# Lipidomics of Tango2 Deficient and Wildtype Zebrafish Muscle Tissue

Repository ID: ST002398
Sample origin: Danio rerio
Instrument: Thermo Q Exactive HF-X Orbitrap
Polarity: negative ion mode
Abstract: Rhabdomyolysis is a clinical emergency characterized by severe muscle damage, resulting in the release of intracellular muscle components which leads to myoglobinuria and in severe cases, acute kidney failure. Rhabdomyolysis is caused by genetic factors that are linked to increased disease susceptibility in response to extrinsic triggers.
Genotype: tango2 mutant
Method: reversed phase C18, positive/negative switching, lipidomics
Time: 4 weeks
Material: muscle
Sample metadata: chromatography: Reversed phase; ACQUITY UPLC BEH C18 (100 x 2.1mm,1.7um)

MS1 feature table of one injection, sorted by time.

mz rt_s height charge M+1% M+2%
891.6477 739 6.8e5 - - -
886.5563 739 5.9e5 - - -
690.6435 739 4.6e5 - - -
283.2647 739 4.3e5 - - -
814.6361 740 3.5e6 1 63 -
788.6186 740 3.2e6 1 57 -
988.7048 740 2.4e6 1 72 96
773.7419 740 1.1e6 1 59 -
729.6193 740 9.1e5 - - -
808.6278 740 5.2e5 - - -
734.7128 740 4.5e5 - - -
676.5907 741 4.3e6 1 46 -
1337.8707 741 3.8e6 1 77 31
694.6378 741 2.2e6 1 51 -
765.6279 741 1.7e6 1 59 -
928.6880 741 1.0e6 - - -
861.6568 741 1.0e6 - - -
730.6190 741 7.8e5 - - -
866.5921 741 7.6e5 - - -
1004.6723 741 5.2e5 - - -
733.7093 741 4.8e5 - - -
907.6859 743 4.8e6 1 52 17
710.6327 743 4.2e6 1 50 13
630.5856 743 3.5e6 1 34 -
1004.7288 743 3.3e6 1 63 25
893.6101 743 1.5e6 1 77 -
1016.7358 743 1.3e6 1 64 -
700.6041 743 1.3e6 1 66 -
994.6984 743 1.3e6 1 50 65
218.8530 743 1.3e6 - - -
926.6917 743 1.2e6 - - -
791.7510 743 1.0e6 1 65 -
930.7016 743 9.8e5 - - -
850.7013 743 8.6e5 - - -
897.6044 743 7.8e5 1 77 -
867.6705 743 6.4e5 - - -
879.7125 743 5.5e5 - - -
666.5619 743 5.1e5 - - -
877.7058 744 3.0e6 - - -
640.5907 744 1.6e6 1 60 -
591.5860 744 1.6e6 - - -
594.5844 744 1.4e6 1 42 -
692.6219 744 1.0e6 - - -
669.5824 744 9.3e5 - - -
857.6383 744 8.7e5 - - -
1317.8850 744 7.7e5 - - -
794.6119 744 5.2e5 - - -
627.5612 744 4.1e5 - - -
902.6685 745 3.5e6 1 60 -
650.6112 745 2.6e6 1 43 -
822.6878 745 1.3e6 1 62 -
1159.8236 745 1.3e6 - - -
789.7716 745 1.2e6 1 44 -
674.5881 745 1.1e6 1 52 -
868.6906 745 9.9e5 - - -
507.5157 745 8.8e5 - - -
915.6755 745 5.7e5 - - -
1672.3717 745 4.2e5 1 94 -
684.6168 746 3.6e6 1 43 -
824.6209 746 3.5e6 1 62 -
704.5951 746 3.0e6 1 53 46
633.6035 746 2.2e6 - - -
714.6250 746 2.0e6 - - -
787.7565 746 1.4e6 - - -
731.6195 746 1.3e6 - - -
788.7605 746 1.1e6 - - -
1589.2264 746 5.7e5 - - -
819.7851 746 5.2e5 - - -
831.7851 746 4.6e5 - - -
775.5384 746 4.0e5 - - -
223.0283 746 3.7e5 - - -
835.6490 748 4.7e6 1 49 44
859.6730 748 3.3e6 - - -
1011.8744 748 3.1e6 1 61 26
1646.3593 748 2.5e6 1 119 67
974.7020 748 1.9e6 1 58 -
662.6106 748 1.8e6 - - -
831.6235 748 1.8e6 - - -
897.6910 748 1.6e6 - - -
1691.3783 748 1.2e6 1 121 56
1291.8678 748 1.2e6 1 64 -
1659.3545 748 1.2e6 1 103 -
1719.3568 748 9.3e5 1 106 -
1032.6148 748 8.7e5 - - -
218.8450 748 8.5e5 - - -
1028.8702 748 8.4e5 - - -
959.6587 748 8.0e5 - - -
861.5835 748 6.6e5 - - -
854.7139 748 6.5e5 - - -
805.7687 748 5.2e5 - - -
207.1390 748 4.9e5 - - -
1001.8434 748 4.6e5 - - -
531.7994 748 3.9e5 - - -
820.6465 749 9.2e5 1 61 -
933.5818 749 5.6e5 - - -
449.4374 749 4.1e5 - - -
311.1690 749 3.7e5 - - -
786.6049 750 3.5e6 1 53 -
949.6863 750 2.9e6 1 68 31
642.5616 750 1.7e6 1 57 30
784.6691 750 1.3e6 - - -
689.6839 750 1.1e6 1 63 -
1026.7585 750 8.6e5 1 75 -
862.5750 750 6.8e5 - - -
1215.7862 750 5.3e5 - - -
883.5396 750 4.3e5 - - -
840.5750 750 3.8e5 - - -
599.0517 750 2.8e5 - - -
958.7057 752 2.6e6 1 71 -
680.6214 752 2.3e6 1 46 -
760.5884 752 6.9e5 - - -
1067.7545 752 5.7e5 - - -
811.5335 752 5.0e5 - - -
800.5472 752 4.7e5 - - -
501.0161 752 3.9e5 - - -
827.6383 752 3.4e5 - - -
415.0178 752 2.7e5 - - -
636.5955 753 4.9e6 - - -
747.7266 753 4.3e6 1 58 16
724.6489 753 3.0e6 1 54 -
829.6999 753 2.2e6 - - -
875.7052 753 1.0e6 - - -
866.6702 753 9.9e5 - - -
865.6758 753 9.2e5 - - -
495.4792 753 5.2e5 - - -
782.3913 753 4.3e5 - - -
904.6592 754 3.5e6 1 63 54
891.7226 754 3.0e6 1 58 -
730.5781 754 2.4e6 1 58 -
831.7034 754 2.3e6 1 56 -
931.6798 754 2.3e6 - - -
874.6340 754 2.0e6 1 48 -
884.7264 754 1.9e6 - - -
998.7541 754 1.8e6 1 59 -
982.6740 754 1.6e6 1 55 -
850.6560 754 1.6e6 - - -
715.6270 754 1.1e6 - - -
1189.7694 754 1.0e6 1 51 -
745.4833 754 9.7e5 - - -
634.6172 754 8.9e5 - - -
1044.7629 754 8.4e5 - - -
1784.3749 754 7.0e5 1 129 51
201.8020 754 6.1e5 - - -
731.5059 754 5.0e5 - - -
784.3869 754 4.9e5 - - -
846.0832 754 4.7e5 - - -
796.0857 754 3.7e5 - - -
967.7108 754 3.7e5 - - -
856.5179 754 3.6e5 - - -
822.5326 754 3.4e5 - - -
746.5192 754 3.3e5 - - -
719.6944 754 3.1e5 - - -
677.4574 754 2.7e5 - - -
832.6488 756 3.9e6 1 51 38
1092.7667 756 3.2e6 1 73 -
938.6875 756 2.9e6 1 54 -
716.6233 756 9.9e5 - - -
1032.7458 756 8.7e5 - - -
1101.6226 756 7.4e5 - - -
1758.3625 756 5.9e5 1 129 68
812.5467 756 5.3e5 - - -
848.5480 756 4.8e5 - - -
281.2489 756 4.1e5 - - -
699.4997 756 4.0e5 - - -
1365.9805 756 3.9e5 - - -
693.4527 756 3.3e5 - - -
948.6833 757 4.8e6 - - -
758.6072 757 2.9e6 1 42 -
688.6033 757 2.0e6 1 40 -
879.6436 757 1.5e6 - - -
883.6930 757 1.4e6 - - -
956.6624 757 1.1e6 - - -
1732.3527 757 7.1e5 - - -
1351.8886 757 5.9e5 - - -
855.0939 757 4.6e5 - - -
440.9962 757 4.2e5 - - -
309.1742 757 3.7e5 - - -
880.6833 758 3.7e6 1 54 14
921.7019 758 3.4e6 1 54 -
878.6447 758 1.4e6 - - -
823.6737 758 1.1e6 - - -
1748.3811 758 7.5e5 - - -
845.7995 758 5.6e5 - - -
808.6263 758 4.8e5 - - -
733.4850 758 4.6e5 - - -
861.0565 758 4.1e5 - - -
1018.7440 759 3.9e6 1 74 23
690.6062 759 3.8e6 1 45 -
644.6006 759 2.8e6 1 48 -
898.6983 759 2.5e6 1 69 -
907.6236 759 1.6e6 1 49 -
1008.7149 759 1.5e6 1 91 -
875.6800 759 1.4e6 - - -
1756.3933 759 5.3e5 - - -
846.8028 759 5.2e5 - - -
438.3961 759 4.8e5 - - -
806.5902 759 3.7e5 - - -
1216.7919 759 3.6e5 - - -
966.7189 761 3.7e6 1 49 -
847.6950 761 3.7e6 - - -
